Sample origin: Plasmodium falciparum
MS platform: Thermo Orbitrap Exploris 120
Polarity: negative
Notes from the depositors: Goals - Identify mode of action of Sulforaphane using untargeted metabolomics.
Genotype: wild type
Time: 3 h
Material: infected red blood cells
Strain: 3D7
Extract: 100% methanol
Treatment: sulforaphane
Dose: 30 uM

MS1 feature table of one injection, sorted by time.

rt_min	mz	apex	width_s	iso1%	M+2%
18.38	819.559	7.7e4	10	-	-
18.38	122.025	6.7e4	5	-	-
18.38	623.333	6.7e4	13	-	-
18.39	305.763	5.6e5	20	-	-
18.39	312.731	2.5e5	24	-	-
18.39	219.864	2.4e5	21	-	-
18.39	761.479	9.8e4	8	43	-
18.41	383.732	5.8e5	16	-	-
18.41	301.767	5.5e5	19	-	-
18.41	198.865	4.2e5	23	-	-
18.41	472.665	2.1e5	13	-	-
18.41	314.729	2.1e5	25	-	-
18.41	846.587	1.9e5	48	-	-
18.41	463.665	1.8e5	12	-	-
18.41	535.290	1.7e5	30	35	-
18.41	218.828	1.6e5	26	-	-
18.41	387.729	1.5e5	17	-	-
18.41	589.328	1.3e5	16	-	-
18.41	225.168	1.1e5	13	-	-
18.41	298.796	1.1e5	19	-	-
18.41	461.667	8.9e4	12	-	-
18.41	467.661	7.8e4	6	-	-
18.41	565.559	6.0e4	10	-	-
18.41	185.868	5.9e4	13	-	-
18.41	213.838	5.7e4	11	-	-
18.42	489.303	5.5e5	16	-	-
18.42	374.732	4.9e5	16	-	-
18.42	488.309	4.5e5	16	-	-
18.42	569.265	3.0e5	18	-	-
18.42	474.628	1.7e5	12	-	-
18.42	592.347	1.3e5	10	-	-
18.42	616.372	6.4e4	13	-	-
18.42	751.548	6.1e4	14	-	-
18.44	134.865	7.7e4	19	-	-
18.45	392.698	3.4e5	15	-	-
18.45	376.730	3.2e5	14	-	-
18.45	381.700	2.3e5	13	-	-
18.45	387.694	1.5e5	13	-	-
18.45	276.799	1.2e5	16	-	-
18.45	587.202	1.2e5	17	-	-
18.45	585.204	1.1e5	12	-	-
18.45	818.555	1.0e5	21	-	-
18.45	470.632	9.4e4	6	-	-
18.45	563.561	6.9e4	11	-	-
18.47	292.767	6.8e5	16	-	-
18.47	223.798	5.5e5	27	-	-
18.47	383.698	4.9e5	11	-	-
18.47	849.606	4.1e5	71	-	-
18.47	385.696	4.0e5	13	-	-
18.47	472.630	1.8e5	16	-	-
18.47	298.761	1.6e5	16	-	-
18.47	465.663	1.4e5	11	-	-
18.47	847.591	1.1e5	24	-	-
18.47	476.626	1.1e5	10	-	-
18.47	378.728	9.8e4	16	-	-
18.47	725.494	7.1e4	8	-	-
18.47	589.199	6.5e4	10	-	-
18.48	105.936	6.7e5	42	-	-
18.48	132.868	1.9e5	18	-	-
18.51	744.556	4.7e5	22	61	-
18.51	847.655	1.9e5	90	-	-
18.53	207.830	2.7e5	21	-	-
18.53	834.586	7.4e4	34	56	-
18.53	646.615	5.9e4	32	-	-
18.54	107.934	2.9e5	27	-	-
18.54	123.045	6.8e4	16	-	-
18.54	451.308	6.1e4	68	-	-
18.57	308.057	7.4e4	29	-	-
18.59	850.610	1.2e5	60	-	-
18.61	123.902	6.6e5	12	-	-
18.61	93.034	1.6e5	16	-	-
18.62	823.591	1.1e5	66	-	-
18.65	873.671	5.3e5	96	-	-
18.65	848.657	1.0e5	73	48	-
18.65	93.020	8.3e4	8	-	-
18.68	288.156	7.6e4	68	-	-
18.73	874.674	2.9e5	87	-	-
18.77	738.501	7.0e4	39	-	-
18.82	93.020	8.4e4	12	-	-
18.83	861.671	6.1e4	71	-	-
18.89	93.020	6.6e4	7	-	-
18.93	98.949	6.7e5	5	-	-
19.03	777.454	2.0e5	13	47	36
19.06	100.946	5.8e5	12	-	-
19.09	1013.779	6.4e4	55	-	-
19.12	462.246	1.1e5	82	35	-
19.15	273.076	7.2e4	40	-	-
19.20	93.020	6.8e4	5	-	-
19.37	739.004	7.0e4	29	-	-
19.40	253.086	1.6e5	11	-	-
19.43	93.020	8.8e4	20	-	-
19.61	93.020	6.5e4	4	-	-
19.72	93.020	7.4e4	7	-	-
19.81	93.020	6.8e4	6	-	-
19.86	451.350	6.6e4	29	-	-
19.90	114.936	5.5e5	57	-	-
19.93	93.020	7.7e4	11	-	-
20.04	77.014	8.0e4	8	-	-
20.15	451.308	6.6e4	12	-	-
20.30	93.020	6.9e4	21	-	-
20.30	451.349	6.0e4	10	-	-
20.44	93.020	7.3e4	13	-	-
20.51	451.345	5.9e4	15	-	-
20.66	451.349	6.0e4	22	-	-
20.73	93.020	6.7e4	12	-	-
